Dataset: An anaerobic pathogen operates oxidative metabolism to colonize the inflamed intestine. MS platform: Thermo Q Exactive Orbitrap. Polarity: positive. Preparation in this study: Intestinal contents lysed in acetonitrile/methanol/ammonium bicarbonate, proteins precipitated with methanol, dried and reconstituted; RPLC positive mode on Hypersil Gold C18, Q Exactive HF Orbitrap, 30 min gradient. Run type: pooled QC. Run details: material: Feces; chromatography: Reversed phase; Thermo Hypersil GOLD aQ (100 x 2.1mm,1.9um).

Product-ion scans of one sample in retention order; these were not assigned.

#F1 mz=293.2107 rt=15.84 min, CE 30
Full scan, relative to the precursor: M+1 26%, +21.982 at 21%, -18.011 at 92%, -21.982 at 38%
	67.054 | 25
	81.070 | 28
	105.070 | 20
	123.941 | 27
	275.202 | 73
	293.215 | 100

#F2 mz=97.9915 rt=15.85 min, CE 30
	53.988 | 16
	56.050 | 16
	56.942 | 73
	56.965 | 86
	72.937 | 22
	77.999 | 61
	81.071 | 100
	87.005 | 64
	90.948 | 22

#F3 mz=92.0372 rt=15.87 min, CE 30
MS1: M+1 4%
	52.019 | 100
	89.002 | 31
	90.001 | 11
	92.037 | 18

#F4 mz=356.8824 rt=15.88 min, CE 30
	107.967 | 100
	151.075 | 6
	208.892 | 7
	208.912 | 6

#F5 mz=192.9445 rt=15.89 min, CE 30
	107.967 | 100
	137.096 | 9
	175.149 | 4

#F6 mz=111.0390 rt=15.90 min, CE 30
	66.991 | 4
	78.999 | 19
	88.005 | 100
	93.070 | 5
	97.010 | 17

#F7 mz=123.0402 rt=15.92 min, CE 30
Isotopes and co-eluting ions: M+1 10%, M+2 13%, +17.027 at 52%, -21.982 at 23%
	81.070 | 73
	95.049 | 100
	97.931 | 45

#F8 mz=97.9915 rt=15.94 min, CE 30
	52.002 | 19
	56.943 | 99
	56.965 | 100
	72.899 | 18
	72.937 | 53
	77.999 | 86
	81.070 | 90
	87.004 | 87
	90.948 | 42

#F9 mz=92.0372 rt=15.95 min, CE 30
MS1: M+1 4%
	52.019 | 100
	82.059 | 8
	89.002 | 20
	92.037 | 13

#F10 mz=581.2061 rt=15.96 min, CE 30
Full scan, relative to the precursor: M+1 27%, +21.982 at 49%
	60.092 | 9
	105.051 | 9
	107.967 | 23
	166.101 | 9
	255.962 | 9
	294.059 | 10
	411.250 | 41
	433.232 | 100
	496.225 | 64
	518.209 | 52

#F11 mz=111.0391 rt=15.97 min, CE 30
	55.054 | 4
	69.070 | 9
	78.999 | 16
	88.005 | 100
	97.010 | 13

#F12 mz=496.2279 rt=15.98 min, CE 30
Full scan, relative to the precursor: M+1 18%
	107.967 | 39
	114.130 | 4
	408.446 | 5
	411.251 | 100
	427.029 | 5
	433.231 | 41
	440.292 | 5
	496.228 | 37

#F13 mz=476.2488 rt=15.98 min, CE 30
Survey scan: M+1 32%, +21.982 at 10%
	50.030 | 30
	107.967 | 60
	208.873 | 100
	213.784 | 31
	293.906 | 30
	362.092 | 36
	413.973 | 36
	476.245 | 49

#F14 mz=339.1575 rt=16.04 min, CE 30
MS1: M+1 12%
	68.362 | 3
	104.617 | 3
	107.967 | 3
	116.595 | 3
	211.497 | 4
	339.157 | 100

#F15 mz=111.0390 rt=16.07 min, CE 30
	78.999 | 16
	88.005 | 100
	97.010 | 17

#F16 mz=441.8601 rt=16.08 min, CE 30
	64.257 | 4
	107.967 | 100
	113.222 | 4
	194.438 | 4

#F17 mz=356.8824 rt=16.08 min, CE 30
	107.967 | 100

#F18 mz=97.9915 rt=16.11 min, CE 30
	56.942 | 37
	56.965 | 95
	72.937 | 17
	77.999 | 63
	81.070 | 100
	87.005 | 67

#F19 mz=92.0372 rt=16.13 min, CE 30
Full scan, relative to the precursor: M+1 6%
	52.019 | 100
	59.931 | 8
	65.026 | 10
	89.002 | 40
	92.037 | 9

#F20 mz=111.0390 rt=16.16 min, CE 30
	78.999 | 17
	88.005 | 100
	97.010 | 13

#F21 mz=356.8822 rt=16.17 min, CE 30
	107.967 | 100
	211.153 | 4

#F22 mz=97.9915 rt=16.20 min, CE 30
	50.039 | 17
	56.942 | 53
	56.965 | 100
	60.035 | 16
	62.976 | 16
	72.937 | 27
	75.928 | 18
	77.999 | 48
	81.070 | 89
	87.004 | 64
	90.948 | 20

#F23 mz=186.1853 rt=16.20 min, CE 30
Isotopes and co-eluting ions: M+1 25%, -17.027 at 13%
	59.941 | 4
	100.967 | 22
	117.979 | 4
	119.975 | 7
	144.956 | 8
	154.877 | 4
	163.020 | 19
	164.933 | 4
	186.185 | 100

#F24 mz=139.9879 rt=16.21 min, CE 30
	71.992 | 21
	74.096 | 52
	110.036 | 21
	111.968 | 65
	116.972 | 100

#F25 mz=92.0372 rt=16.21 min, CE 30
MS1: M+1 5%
	52.019 | 100
	65.026 | 11
	89.002 | 23
	92.037 | 17

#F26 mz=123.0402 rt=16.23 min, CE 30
	67.054 | 55
	81.070 | 100
	108.059 | 48

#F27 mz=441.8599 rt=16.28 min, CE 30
	107.967 | 100
	165.091 | 5
	168.857 | 4
	209.758 | 9
	288.702 | 4
	331.958 | 5
	357.202 | 12

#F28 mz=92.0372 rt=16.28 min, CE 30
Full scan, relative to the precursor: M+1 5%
	52.019 | 100
	65.026 | 15
	67.006 | 7
	89.002 | 30
	92.037 | 14

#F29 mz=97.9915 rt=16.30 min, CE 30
	56.942 | 42
	56.965 | 100
	72.937 | 34
	77.999 | 60
	81.070 | 86
	87.004 | 62

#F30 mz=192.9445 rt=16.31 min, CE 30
	107.967 | 100
	137.096 | 10
	175.148 | 7

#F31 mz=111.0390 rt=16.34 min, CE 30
	69.070 | 4
	77.999 | 5
	78.999 | 20
	88.005 | 100
	97.010 | 14

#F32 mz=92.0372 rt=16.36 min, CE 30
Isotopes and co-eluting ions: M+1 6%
	52.019 | 100
	65.026 | 13
	89.002 | 39
	92.037 | 9

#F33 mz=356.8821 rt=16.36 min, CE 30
	107.967 | 100
	149.133 | 5

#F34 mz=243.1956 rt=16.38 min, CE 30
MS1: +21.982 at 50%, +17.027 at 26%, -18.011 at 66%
	60.897 | 83
	76.884 | 79
	95.177 | 91
	127.234 | 88
	236.875 | 100

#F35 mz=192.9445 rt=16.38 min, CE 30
	107.967 | 100
	137.096 | 9

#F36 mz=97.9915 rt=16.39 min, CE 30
	56.942 | 50
	56.965 | 100
	72.937 | 36
	77.999 | 42
	81.070 | 91
	87.005 | 78

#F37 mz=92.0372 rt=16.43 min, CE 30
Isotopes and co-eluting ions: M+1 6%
	52.019 | 100
	65.026 | 9
	89.002 | 22
	92.038 | 15

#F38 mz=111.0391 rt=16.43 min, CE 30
	78.999 | 18
	88.005 | 100
	93.002 | 4
	97.010 | 12

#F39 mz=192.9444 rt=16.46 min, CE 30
	107.967 | 100
	137.096 | 8
	175.149 | 4

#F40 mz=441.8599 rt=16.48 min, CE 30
	107.967 | 100
	357.203 | 9
	423.321 | 5

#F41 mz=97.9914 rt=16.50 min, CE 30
	56.942 | 45
	56.965 | 100
	60.947 | 13
	72.937 | 39
	74.895 | 12
	77.999 | 42
	79.978 | 15
	81.071 | 92
	87.005 | 65

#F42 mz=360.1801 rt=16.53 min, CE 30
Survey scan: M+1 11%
	61.550 | 44
	98.040 | 43
	107.967 | 63
	210.353 | 100
	213.521 | 57

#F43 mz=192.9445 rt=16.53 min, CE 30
	107.967 | 100
	133.101 | 4
	137.096 | 10
	175.148 | 5

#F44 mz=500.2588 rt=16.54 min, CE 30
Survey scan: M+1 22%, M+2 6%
	67.054 | 5
	91.054 | 4
	107.967 | 100
	359.258 | 35
	415.282 | 29
	437.265 | 17
	500.259 | 54

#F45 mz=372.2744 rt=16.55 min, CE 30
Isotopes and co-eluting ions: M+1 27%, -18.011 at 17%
	107.966 | 33
	174.994 | 16
	208.181 | 30
	268.264 | 22
	269.268 | 78
	277.180 | 100
	290.045 | 15
	295.188 | 15
	309.297 | 21

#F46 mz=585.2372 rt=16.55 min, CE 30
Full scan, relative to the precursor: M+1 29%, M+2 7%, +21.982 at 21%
	63.972 | 5
	107.967 | 66
	415.282 | 21
	437.264 | 94
	500.258 | 100
	522.241 | 66

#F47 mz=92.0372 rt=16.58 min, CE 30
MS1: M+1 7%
	52.019 | 100
	65.026 | 11
	89.002 | 36
	90.001 | 6
	92.037 | 19

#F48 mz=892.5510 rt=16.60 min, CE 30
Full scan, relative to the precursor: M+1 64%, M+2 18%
	107.967 | 33
	209.185 | 11
	369.858 | 4
	415.281 | 11
	437.265 | 8
	500.259 | 100

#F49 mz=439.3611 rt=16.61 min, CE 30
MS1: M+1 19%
	50.122 | 79
	51.864 | 77
	71.753 | 93
	104.179 | 76
	120.338 | 100
	149.982 | 77
	166.774 | 79
	304.948 | 93
	378.441 | 94

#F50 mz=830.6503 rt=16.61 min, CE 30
	58.294 | 38
	76.001 | 44
	77.491 | 39
	98.686 | 43
	111.104 | 38
	121.222 | 38
	209.574 | 47
	209.594 | 100
	312.656 | 44
	587.924 | 49

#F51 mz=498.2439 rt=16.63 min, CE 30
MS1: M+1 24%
	107.967 | 42
	288.788 | 9
	413.266 | 100
	435.245 | 14
	485.659 | 8
	498.244 | 19

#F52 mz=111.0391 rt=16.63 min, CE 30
	78.999 | 29
	88.005 | 100
	97.010 | 14

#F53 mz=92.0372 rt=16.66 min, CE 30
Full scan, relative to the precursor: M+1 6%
	52.019 | 100
	59.930 | 6
	65.026 | 8
	72.077 | 6
	89.002 | 28
	92.038 | 14

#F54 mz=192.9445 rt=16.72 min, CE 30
	107.967 | 100
	135.117 | 4
	137.096 | 9

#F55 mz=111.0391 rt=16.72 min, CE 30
	78.999 | 18
	88.005 | 100
	97.010 | 8

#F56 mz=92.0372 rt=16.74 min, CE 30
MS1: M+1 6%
	50.934 | 7
	52.019 | 100
	89.002 | 34
	92.037 | 16

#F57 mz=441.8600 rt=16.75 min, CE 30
	107.967 | 100
	208.390 | 11

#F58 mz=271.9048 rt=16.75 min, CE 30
	69.070 | 5
	107.967 | 100
	255.160 | 6
	257.105 | 19

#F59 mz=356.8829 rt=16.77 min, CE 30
	107.967 | 100

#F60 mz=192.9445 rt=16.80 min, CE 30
	95.086 | 4
	107.967 | 100
	137.096 | 8
	175.149 | 5
